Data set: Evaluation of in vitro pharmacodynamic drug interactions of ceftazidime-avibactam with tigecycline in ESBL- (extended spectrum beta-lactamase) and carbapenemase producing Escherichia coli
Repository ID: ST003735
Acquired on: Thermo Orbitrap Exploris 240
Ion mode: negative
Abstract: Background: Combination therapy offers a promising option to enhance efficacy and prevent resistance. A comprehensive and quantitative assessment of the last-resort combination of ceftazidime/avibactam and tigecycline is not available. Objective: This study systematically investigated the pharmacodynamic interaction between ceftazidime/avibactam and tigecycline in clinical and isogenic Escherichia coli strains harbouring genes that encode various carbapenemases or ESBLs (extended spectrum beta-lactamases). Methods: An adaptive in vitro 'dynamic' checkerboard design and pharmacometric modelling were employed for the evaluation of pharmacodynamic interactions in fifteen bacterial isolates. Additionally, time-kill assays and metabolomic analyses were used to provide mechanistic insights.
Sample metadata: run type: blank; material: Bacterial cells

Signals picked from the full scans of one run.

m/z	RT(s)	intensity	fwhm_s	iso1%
168.8365	659	7.4e5	9	-
179.0383	659	1.5e5	19	-
161.9138	659	6.2e4	99	-
61.0182	660	1.8e6	2	-
167.8369	660	8.0e5	8	-
156.9910	660	5.4e5	17	-
131.0352	661	1.8e5	32	12
123.9022	662	1.2e6	4	-
167.8369	662	8.3e5	16	-
116.9287	662	8.2e5	6	-
134.8948	663	1.2e6	4	-
136.8918	663	4.1e5	12	-
223.7912	663	6.0e4	23	-
61.0182	663	1.9e6	4	-
106.0412	664	3.0e5	3	-
65.0146	664	2.2e5	11	-
61.0182	665	1.9e6	2	-
61.0182	666	1.9e6	4	-
89.0245	666	6.2e5	12	-
155.0019	666	5.0e5	6	-
176.8263	667	8.3e4	12	-
146.9661	668	1.5e6	5	-
116.9287	668	8.9e5	6	-
83.0252	669	4.1e5	10	-
132.9003	669	7.6e4	67	-
61.0182	670	1.9e6	3	-
170.8334	670	1.1e6	14	-
136.8634	670	7.3e5	9	-
123.9022	670	1.2e6	9	-
136.8920	671	3.7e5	5	-
106.0412	671	2.4e5	3	-
179.0382	671	1.3e5	3	-
141.0171	671	1.9e6	6	-
61.0181	671	1.9e6	5	-
134.8663	671	6.8e5	209	-
123.9022	673	1.4e6	16	-
136.8634	673	7.6e5	12	-
127.8975	673	1.9e5	183	-
61.0182	674	1.9e6	4	-
179.0383	674	1.7e5	24	-
176.8263	674	8.1e4	12	-
91.0302	676	1.1e5	12	-
141.0171	677	1.9e6	31	-
83.0252	677	5.0e5	15	-
106.0412	677	3.3e5	3	-
61.0181	677	1.9e6	5	-
134.8948	678	1.3e6	9	-
89.0245	678	6.0e5	16	-
125.9004	678	5.5e5	45	-
61.0182	679	1.9e6	6	-
116.9287	681	9.4e5	9	-
106.0412	682	2.7e5	2	-
91.0302	682	8.7e4	9	-
146.9661	682	1.4e6	8	-
168.8364	682	6.4e5	2	-
61.0182	683	1.7e6	2	-
106.0412	685	4.1e5	3	-
61.0183	685	1.8e6	3	-
167.8369	685	8.4e5	7	-
168.8364	685	6.9e5	3	-
136.8634	685	6.7e5	13	-
155.0019	685	5.6e5	15	-
116.9287	687	9.8e5	6	-
134.8948	687	1.2e6	3	-
156.9910	687	5.2e5	11	-
134.8950	688	1.1e6	3	-
123.9022	689	1.1e6	3	2
61.0182	690	1.8e6	4	-
136.8921	690	3.3e5	4	-
135.8949	690	1.5e5	105	-
168.8364	692	7.0e5	6	-
106.0412	692	4.2e5	3	-
203.9396	692	1.4e5	4	-
194.9739	692	8.4e4	9	-
205.9377	692	6.3e4	9	-
171.0678	692	6.1e4	5	-
146.9661	694	1.4e6	17	-
123.9022	695	1.2e6	6	-
61.0182	695	1.8e6	3	-
137.8920	695	6.3e4	49	-
73.0296	696	3.6e5	5	-
106.0412	696	3.1e5	3	-
61.0181	697	1.9e6	5	-
89.0245	697	5.5e5	4	-
136.8633	698	5.9e5	7	-
134.8947	698	1.2e6	4	-
156.9910	698	4.7e5	18	-
123.9022	700	1.2e6	5	-
155.0019	700	5.5e5	16	-
106.0412	700	3.0e5	6	-
170.8334	702	1.1e6	34	-
61.0182	703	1.9e6	5	-
146.9661	703	1.3e6	4	-
116.9286	703	1.1e6	4	-
179.0383	703	1.5e5	10	-
91.0302	703	9.9e4	21	-
123.9022	703	1.2e6	11	-
194.9740	703	8.6e4	4	-
203.9396	703	8.3e4	3	-
134.8948	704	1.2e6	14	-
136.8633	705	5.7e5	11	-
121.0297	705	1.8e5	66	10
89.0245	706	5.6e5	9	-
73.0296	707	4.0e5	6	-
106.0412	707	2.8e5	4	-
141.0171	708	1.7e6	19	-
146.9661	708	1.2e6	6	-
116.9286	708	1.0e6	6	-
167.8369	708	1.1e6	40	-
176.8263	708	6.5e4	6	-
134.8948	710	1.2e6	5	-
89.0245	710	5.6e5	6	-
91.0302	711	1.1e5	2	-
61.0182	712	1.8e6	4	-
106.0412	712	4.9e5	4	-
65.0146	712	4.7e5	28	-
90.0098	712	5.8e4	3	-
61.0181	712	1.9e6	2	-
194.9060	712	1.9e6	138	-
116.9287	712	1.0e6	3	-
123.9022	713	1.2e6	6	-
158.9393	713	3.1e5	124	-
168.8364	713	6.5e5	12	-
145.0507	713	1.4e5	9	-
91.0302	713	1.2e5	17	-
179.0383	715	1.6e5	9	-
176.8262	715	8.1e4	4	-
179.0383	716	1.7e5	24	-
136.8633	719	5.5e5	6	-
61.0182	720	1.8e6	2	-
123.9022	720	1.2e6	7	-
89.0245	720	5.8e5	12	-
117.0195	721	4.6e5	7	-
176.8263	721	7.4e4	10	-
136.8633	723	5.4e5	6	-
106.0412	723	4.9e5	3	-
146.9661	723	1.2e6	3	-
117.0195	723	5.5e5	12	-
136.8921	723	2.9e5	3	-
61.0181	725	1.7e6	2	-
61.0182	726	1.8e6	11	-
106.0412	726	8.0e5	3	-
83.0251	726	6.8e5	28	-
132.0569	726	6.7e4	3	-
130.0413	726	6.0e4	3	-
123.9022	726	1.1e6	3	-
136.8634	727	5.4e5	4	-
194.9739	727	6.6e4	4	-
146.9661	728	1.1e6	5	-
170.8335	728	8.8e5	7	-
176.8263	728	7.1e4	14	-
116.9287	728	9.2e5	4	-
203.9397	728	8.5e4	4	-
156.9911	730	4.5e5	5	-
146.9661	731	1.2e6	10	-
91.0302	731	9.4e4	9	-
123.9022	731	1.1e6	3	-
73.0296	732	4.5e5	36	-
136.8634	733	5.3e5	5	-
203.9396	736	6.7e4	5	-
170.8334	737	9.2e5	3	-
61.0181	737	1.9e6	4	-
61.0181	740	1.9e6	3	-
146.9661	740	1.2e6	5	-
170.8334	740	8.6e5	4	4
61.0182	741	1.8e6	4	-
136.8634	741	5.2e5	8	-
83.0252	741	4.9e5	10	-
123.9022	742	1.2e6	3	-
176.8263	742	7.2e4	8	-
278.8751	743	7.0e4	39	-
136.8634	744	5.2e5	9	-
116.9287	744	8.8e5	5	-
61.0182	745	1.8e6	4	-
123.9022	745	1.1e6	5	-
170.8335	745	9.1e5	6	-
147.9467	745	2.6e5	141	-
61.0182	746	1.8e6	7	-
179.0383	746	1.8e5	11	-
61.0181	747	1.8e6	5	-
116.9287	747	8.4e5	7	-
83.0252	748	5.6e5	9	-
106.0412	748	4.6e5	4	-
61.0182	749	1.8e6	2	-
123.9022	750	1.2e6	3	-
134.8948	750	7.9e5	26	-
156.9911	750	4.2e5	17	-
146.9661	750	1.1e6	4	-
170.8335	750	8.4e5	6	-
134.8950	751	6.5e5	3	-
167.8369	752	1.2e6	29	-
178.8432	752	7.5e4	383	-
179.0383	753	1.6e5	4	-
155.0019	753	6.1e5	16	-
176.8263	753	6.4e4	11	-
123.9022	754	1.2e6	7	-
146.9661	754	1.1e6	4	-
61.0181	755	1.9e6	4	-
83.0252	755	5.6e5	7	-
269.8896	755	1.2e5	381	-
170.8334	755	8.6e5	6	-
179.0383	755	1.8e5	4	-
89.0245	756	5.9e5	23	-
116.9287	757	8.6e5	9	-
65.0146	757	3.6e5	33	-
61.0182	758	1.9e6	11	-
156.9910	758	4.0e5	5	-
83.0251	759	4.7e5	3	-
106.0412	760	3.4e5	4	-
141.0171	761	1.5e6	6	-
123.9022	762	1.1e6	7	-
146.9661	762	1.0e6	7	-
136.8633	762	5.1e5	7	-
116.9287	762	8.1e5	6	-
155.0019	762	6.3e5	12	-
156.9910	762	3.9e5	2	-
106.0412	763	7.4e5	3	-
132.0569	763	7.0e4	4	-
145.0515	763	6.4e4	5	-
89.0245	764	5.8e5	17	-
65.0146	765	3.9e5	2	-
146.9661	765	9.2e5	4	-
123.9022	766	1.2e6	17	-
127.0015	766	2.3e5	211	-
141.0171	767	1.5e6	6	-
170.8334	767	7.9e5	9	-
116.9287	767	7.8e5	5	-
156.9911	767	3.8e5	8	-
136.8634	767	5.0e5	12	-
61.0181	769	1.8e6	6	-
146.9661	769	9.3e5	5	-
106.0412	770	5.1e5	4	-
179.0383	771	1.7e5	6	9
134.8950	772	5.9e5	4	-
61.0181	773	1.8e6	3	-
156.9910	773	4.0e5	9	-
141.0171	773	1.5e6	6	-
146.9661	773	9.4e5	6	-
155.0019	773	6.4e5	8	-
170.8335	774	8.1e5	3	-
116.9287	774	7.7e5	6	-
83.0252	776	5.8e5	6	-
106.0412	777	4.8e5	2	4
65.0146	777	3.7e5	12	-
61.0182	777	1.8e6	4	-
170.8334	777	7.4e5	2	-
146.9661	779	9.0e5	13	-
171.0679	779	6.1e4	29	-
136.8633	780	4.7e5	3	-
179.0383	780	1.8e5	12	14
61.0181	780	1.8e6	4	-
170.8334	780	7.6e5	4	-
155.0019	780	5.8e5	2	-
176.8263	780	5.8e4	7	-
141.0171	784	1.5e6	10	-
123.9022	784	1.2e6	3	-
170.8334	785	7.5e5	10	-
73.0296	785	4.2e5	27	-
136.8634	785	4.9e5	17	-
355.9785	785	5.6e4	64	-
179.0383	786	1.6e5	4	-
61.0182	786	1.9e6	4	-
223.7953	786	9.0e4	19	-
89.0245	788	5.9e5	6	-
65.0146	788	3.3e5	18	-
155.0019	789	6.7e5	8	-
106.0412	789	4.6e5	3	-
203.9397	789	5.7e4	3	-
61.0182	791	1.8e6	14	-
116.9287	791	8.1e5	13	-
194.9060	792	1.9e6	14	-
123.9022	792	1.2e6	6	-
146.9661	792	8.6e5	7	-
134.8948	792	5.6e5	6	-
252.9787	792	6.9e4	80	-
141.0171	793	1.5e6	13	-
155.0019	793	7.0e5	4	-
61.0182	793	1.7e6	4	-
123.9022	795	1.1e6	4	-
170.8334	795	7.4e5	5	-
179.0383	795	1.7e5	12	-
278.0006	795	1.1e5	91	-
155.0019	797	6.1e5	7	-
125.8995	797	4.6e5	74	-
176.8263	797	6.6e4	15	-
61.0182	798	1.7e6	4	-
189.8380	799	1.7e5	376	-
146.9662	800	7.8e5	7	-
288.9091	800	6.4e4	64	-
167.8369	800	1.2e6	14	-
123.9022	800	1.2e6	5	-
313.9312	800	2.0e5	91	-
179.0383	800	1.7e5	6	-
61.0182	802	1.7e6	3	-
168.8365	803	7.7e5	32	-
83.0252	803	6.3e5	3	-
89.0245	803	5.7e5	12	-
106.0412	803	5.5e5	3	-
65.0146	803	3.7e5	23	-
232.9248	803	1.3e5	76	-
176.8263	803	8.3e4	6	-
132.0569	803	5.6e4	5	-
116.9287	804	8.5e5	10	-
136.8634	805	5.4e5	8	-
96.9602	805	4.2e5	3	-
286.9121	805	1.6e5	77	-
61.0182	805	1.8e6	6	-
123.9022	805	1.2e6	4	-
235.9538	805	1.4e5	98	-
195.8554	806	3.1e5	18	-
196.8529	807	2.5e5	19	-
271.8878	807	1.2e5	381	-
175.8263	807	6.1e4	16	-
134.8948	807	8.3e5	4	-
96.9602	808	1.8e6	3	-
116.9287	808	1.3e6	4	-
179.0383	808	1.7e5	4	-
334.7781	808	1.5e5	234	-
133.9919	808	1.3e5	8	-
276.8473	808	9.8e4	8	-
88.9881	808	7.1e4	6	-
200.9453	808	5.9e4	14	-
175.8285	808	5.8e4	12	-
180.9238	809	6.3e5	37	-
125.9004	809	4.7e5	68	-
191.0199	809	4.6e5	5	7
273.8832	809	4.3e5	6	4
196.9028	809	4.0e5	5	-
165.0195	809	3.5e5	87	-
304.9793	809	2.2e5	6	13
138.9708	809	1.8e5	6	-
133.0144	809	1.7e5	9	-
273.8909	809	1.6e5	4	23
284.9198	809	1.5e5	6	-
174.9376	809	1.5e5	4	-
176.8953	809	1.4e5	6	-
338.7740	809	1.1e5	377	-
270.8889	809	9.4e4	7	-
252.9149	809	8.1e4	4	-
265.1480	809	8.1e4	5	-
311.1690	809	7.8e4	6	-
201.8554	809	5.8e4	83	-
116.9287	810	1.3e6	13	-
123.9022	810	1.1e6	9	-
192.9116	810	8.9e5	6	-
237.9529	810	2.8e5	6	11
216.8539	810	1.7e5	4	-
274.8804	810	1.3e5	6	-
234.9585	810	1.1e5	6	-
177.9033	810	9.4e4	8	-
114.9343	810	6.8e4	19	-
61.0182	810	1.9e6	14	-
106.0412	810	4.0e5	2	-
98.9560	810	8.3e4	8	-
216.9096	810	6.8e4	8	-
218.9424	810	6.0e4	6	-
155.0020	811	7.2e5	11	-
194.9093	811	3.5e5	4	11
194.9137	811	8.9e4	5	-
61.0183	812	1.8e6	4	-
121.0297	812	1.8e5	72	-
83.0252	812	7.0e5	12	-
198.8510	812	1.1e5	15	-
216.9192	812	6.3e4	13	-
174.8292	813	6.6e5	14	-
194.8559	813	3.5e5	19	-
174.8273	813	3.0e5	13	-
176.8263	813	2.5e5	14	-
199.8493	813	1.2e5	15	-
173.8291	813	6.2e5	15	4
136.8634	813	5.5e5	9	-
197.8524	813	3.6e5	18	-
201.8484	813	7.2e4	17	-
141.0171	814	1.3e6	6	-
199.8514	814	6.6e4	15	-
168.8365	815	1.9e6	7	-
178.8406	815	6.0e4	246	-
107.0365	817	5.9e4	8	-
141.0171	818	1.4e6	3	-
83.0252	819	6.1e5	6	-
134.8948	821	4.9e5	35	-
61.0183	822	1.6e6	3	-
83.0252	822	6.3e5	4	-
106.0412	822	6.1e5	4	4
136.8634	822	4.6e5	8	-
191.8351	822	6.0e4	166	-
141.0171	823	1.3e6	7	-
179.0383	823	1.8e5	18	-
61.0182	825	1.8e6	6	-
171.0678	826	7.1e4	4	-
89.0245	827	5.8e5	16	-
170.8334	828	1.1e6	5	-
106.0412	830	5.6e5	3	-
130.0412	830	5.6e4	3	-
141.0171	831	1.3e6	6	-
89.0245	831	5.7e5	14	-
155.0020	832	7.1e5	17	-
136.8634	832	4.3e5	6	-
106.0412	833	1.4e6	2	-
83.0252	833	9.1e5	16	-
